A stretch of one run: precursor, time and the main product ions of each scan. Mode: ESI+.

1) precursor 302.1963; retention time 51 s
302.1979,1.000
102.0901,0.392
157.1028,0.190
272.9362,0.185
168.0117,0.180
198.9155,0.159
218.0937,0.159
123.1218,0.153
202.1098,0.153
267.8409,0.138
189.1243,0.127
216.0750,0.122
216.1013,0.111
184.1727,0.106
250.9971,0.101
175.0167,0.090
283.0598,0.079
125.0718,0.032

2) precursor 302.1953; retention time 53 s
302.1963,1.000
105.0348,0.112
230.9140,0.109
148.0585,0.099
203.0599,0.099
102.0913,0.096
103.0685,0.092
202.1118,0.092
209.1840,0.092
228.9993,0.079
264.9121,0.079
255.0197,0.076
157.0877,0.073
265.0450,0.073
184.1725,0.069
270.1171,0.066
111.1169,0.063
213.1137,0.063

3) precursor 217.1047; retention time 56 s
217.1043,1.000
109.1004,0.214
134.9431,0.206
157.0913,0.191
201.1124,0.168
115.0388,0.160
170.0988,0.160
194.8916,0.130

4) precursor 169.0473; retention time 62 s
169.0467,1.000
125.9394,0.219
153.0922,0.133

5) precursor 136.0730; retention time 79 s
136.0731,1.000
107.0735,0.132

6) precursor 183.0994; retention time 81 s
183.0986,1.000
159.9696,0.302
177.9772,0.126
123.0244,0.097
174.9821,0.088
131.9694,0.085
121.0598,0.063
143.1682,0.063
161.9646,0.063
155.0699,0.060
165.1072,0.057
141.9579,0.050
142.0505,0.050

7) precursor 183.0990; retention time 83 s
183.0992,1.000
141.9634,0.170
166.9882,0.148
159.9660,0.132
170.1140,0.132
113.9667,0.121
95.0835,0.110
139.0521,0.085
160.0617,0.082
102.0901,0.077
177.9780,0.077
143.9962,0.074
158.0099,0.063
90.9485,0.055

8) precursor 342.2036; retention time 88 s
183.0991,1.000
116.0724,0.339
306.9912,0.284
233.0944,0.248
227.1222,0.220
231.0739,0.220
325.8815,0.220
164.0697,0.211
229.1503,0.211
173.0877,0.202
199.1087,0.202
340.1263,0.174
114.0878,0.138
183.0711,0.110
296.0676,0.101
303.0749,0.064

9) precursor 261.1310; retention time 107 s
261.1313,1.000
150.0520,0.161
180.9836,0.161
115.0855,0.152
125.0939,0.147
212.9042,0.133
235.0782,0.128
174.1060,0.118
197.1020,0.100
156.0758,0.090
244.1159,0.090
242.9287,0.085
245.0656,0.085

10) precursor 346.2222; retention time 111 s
346.2223,1.000
274.9728,0.136
233.0735,0.119
292.1643,0.119
340.1709,0.119
84.0809,0.113
143.1206,0.113
123.1503,0.106
102.0919,0.102
123.1156,0.102
338.8646,0.102
110.0717,0.099
162.0762,0.099
102.1103,0.096
132.0992,0.096
166.0990,0.092
330.1668,0.092
336.0002,0.092

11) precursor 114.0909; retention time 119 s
114.0912,1.000
96.0491,0.076

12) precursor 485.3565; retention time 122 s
485.3572,1.000
102.0922,0.239
184.1706,0.133
380.1640,0.087
190.1056,0.077
413.1561,0.077
483.2276,0.077
361.2054,0.075
483.7334,0.075
183.0928,0.070
234.0685,0.067
236.0623,0.067
329.1686,0.063
302.1952,0.060
468.1908,0.060
260.1202,0.058
331.0972,0.058
355.1600,0.058

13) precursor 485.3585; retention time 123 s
485.3599,1.000
357.1934,0.199
324.0436,0.171
472.2025,0.171
139.0426,0.161
102.0904,0.156
253.1084,0.152
283.1529,0.147
87.0540,0.142
180.1406,0.142
233.1402,0.142
476.9225,0.142
98.0639,0.137
247.0525,0.137
303.1999,0.137
467.1701,0.137
469.7175,0.133
102.0875,0.128

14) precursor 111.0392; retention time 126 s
98.5136,1.000
100.5087,0.318
96.0101,0.300
92.9843,0.282
90.5236,0.127
99.0981,0.109

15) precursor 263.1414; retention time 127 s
263.1407,1.000
101.0745,0.300
191.9387,0.292
116.0681,0.285
197.1020,0.277
200.0233,0.254
104.0501,0.246
120.0626,0.246
131.0706,0.246
197.0349,0.246
120.0835,0.223
242.0729,0.223
166.0989,0.208
117.0723,0.200
165.0892,0.192
228.0748,0.192
247.0839,0.192
209.0800,0.185

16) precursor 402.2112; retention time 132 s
402.2137,1.000
202.1065,0.922
183.0794,0.260
181.0506,0.253
212.0594,0.253
158.0975,0.239
244.0910,0.232
337.9595,0.218
203.1086,0.204
298.1137,0.204
342.1239,0.204
102.0941,0.197
162.0761,0.197
130.0443,0.190
163.0842,0.190
205.0995,0.190
374.1271,0.190
251.8681,0.183

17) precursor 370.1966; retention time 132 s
370.1983,1.000
86.1035,0.269
113.0691,0.254
362.1449,0.246
197.1244,0.231
324.1852,0.231
350.1154,0.231
368.1765,0.231
110.0550,0.223
148.0632,0.223
237.1621,0.215
213.0699,0.208
288.1748,0.208
321.0966,0.208
136.0694,0.200
157.0826,0.200
217.1003,0.200
218.1373,0.192

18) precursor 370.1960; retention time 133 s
370.1944,1.000
324.1933,0.149
86.0960,0.124
133.0983,0.107
368.1419,0.099
110.0800,0.096
137.0514,0.096
189.0663,0.096
358.9192,0.096
365.1942,0.096
201.0101,0.093
352.0854,0.093
233.0094,0.085
306.1717,0.085
192.1291,0.082
325.1900,0.082
156.0782,0.079
225.0830,0.079

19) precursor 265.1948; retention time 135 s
120.0647,1.000
141.0268,1.000
210.0341,0.970
265.1956,0.912
145.0495,0.882
166.0577,0.823
116.0769,0.794
157.1073,0.794
102.0900,0.765
216.9563,0.765
231.1496,0.706
117.0765,0.677
153.0502,0.677
159.0679,0.677
249.0672,0.677
237.1005,0.588

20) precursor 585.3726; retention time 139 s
585.3679,1.000
285.1942,0.342
209.0945,0.244
284.1861,0.244
102.0935,0.226
522.2056,0.226
128.1076,0.219
465.9531,0.213
396.2667,0.207
498.2268,0.195
531.7878,0.189
202.1130,0.183
213.1222,0.183
377.8110,0.183
186.0908,0.177
385.2800,0.177
524.6523,0.171
544.7708,0.171

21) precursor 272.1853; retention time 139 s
272.1861,1.000
123.1150,0.444
130.0671,0.342
203.0171,0.316
254.9114,0.291
187.1082,0.282
200.9934,0.282
124.1180,0.256
234.9507,0.256
111.0811,0.248
133.0525,0.239
177.0880,0.214
195.0997,0.214
212.0972,0.197
213.1717,0.197
115.0386,0.188
236.0961,0.171
111.0601,0.162

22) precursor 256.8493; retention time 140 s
102.0927,1.000
123.1159,0.563
202.1075,0.563
256.8487,0.563
193.1390,0.252
184.1711,0.171
192.0743,0.153
95.0895,0.149
211.0981,0.149
102.1095,0.144
103.0968,0.144
128.1044,0.144
225.0597,0.131
124.1182,0.122
193.0858,0.122
203.1054,0.113
116.1092,0.108
166.1634,0.104

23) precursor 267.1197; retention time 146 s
158.0676,1.000
246.0770,1.000
181.0802,0.821
124.9670,0.692
232.1441,0.667
209.0283,0.615
175.1165,0.564
223.0889,0.564
203.1080,0.538
243.0592,0.513
249.1418,0.513
161.0889,0.487
251.2081,0.179

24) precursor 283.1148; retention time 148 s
283.1164,1.000
281.1413,0.185
223.1458,0.137
248.9348,0.137
207.1012,0.113
245.8963,0.113
222.0761,0.105
209.1179,0.097
231.8047,0.097
265.1393,0.097
269.9112,0.089
207.0610,0.085
191.1151,0.081
227.8858,0.065
248.1310,0.060
223.0893,0.056
185.0981,0.052
280.1123,0.036

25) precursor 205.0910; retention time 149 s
205.0940,1.000
183.0758,0.287
161.0669,0.227
184.0752,0.213
88.0735,0.207
165.0459,0.207
189.0310,0.193
197.0462,0.193
140.9632,0.180
175.0323,0.173
187.0947,0.173
105.0328,0.167
181.0159,0.153
187.0293,0.120
184.9706,0.060
162.0737,0.053

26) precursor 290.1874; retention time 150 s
202.1108,1.000
123.1135,0.636
223.8214,0.372
271.0955,0.372
176.0826,0.281
243.1526,0.264
250.0733,0.256
139.0687,0.240
144.0873,0.240
102.0904,0.231
142.0483,0.231
244.1038,0.231
262.1739,0.231
284.1857,0.231
95.0914,0.223
120.0803,0.223
203.1195,0.215
261.0691,0.215

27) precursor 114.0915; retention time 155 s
114.0912,1.000
114.1517,0.208
113.9667,0.146
112.8829,0.142

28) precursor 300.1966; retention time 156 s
203.0666,1.000
278.0896,0.813
276.0405,0.644
142.1194,0.610
225.0892,0.559
136.0671,0.542
159.0656,0.542
168.1354,0.525
202.1010,0.492
206.1676,0.492
258.1009,0.492
132.1055,0.475
284.1526,0.475
272.0843,0.458
275.1511,0.424
175.0823,0.407
296.1708,0.407
112.9845,0.390

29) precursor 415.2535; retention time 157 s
202.1079,1.000
415.2557,0.421
133.0855,0.371
211.0893,0.307
203.9804,0.300
300.2049,0.293
293.1867,0.271
283.1567,0.257
86.0962,0.250
136.0649,0.243
205.0826,0.243
217.1182,0.221
267.2055,0.221
275.0325,0.221
209.0112,0.214
383.7726,0.214
89.0838,0.207
177.1122,0.207

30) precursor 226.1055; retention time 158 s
226.1049,1.000
167.1058,0.153
165.0486,0.108
125.0562,0.089
143.0613,0.089
209.1035,0.086
200.1279,0.081
137.0587,0.073
151.0689,0.073
99.0448,0.070
131.0435,0.070
150.1036,0.067
114.9576,0.065
195.1251,0.065
209.1525,0.065
127.0753,0.059
184.9762,0.056
159.9688,0.051

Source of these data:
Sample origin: Homo sapiens
MS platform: maXis
Preparation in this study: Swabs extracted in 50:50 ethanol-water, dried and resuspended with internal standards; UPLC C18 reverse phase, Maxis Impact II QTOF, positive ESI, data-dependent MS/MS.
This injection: method: reverse phase C18, positive ESI, Maxis Impact II; time: Week 7; material: skin swab, chest; clinical group: healthy
Title: Lululemon clothes study
Accession: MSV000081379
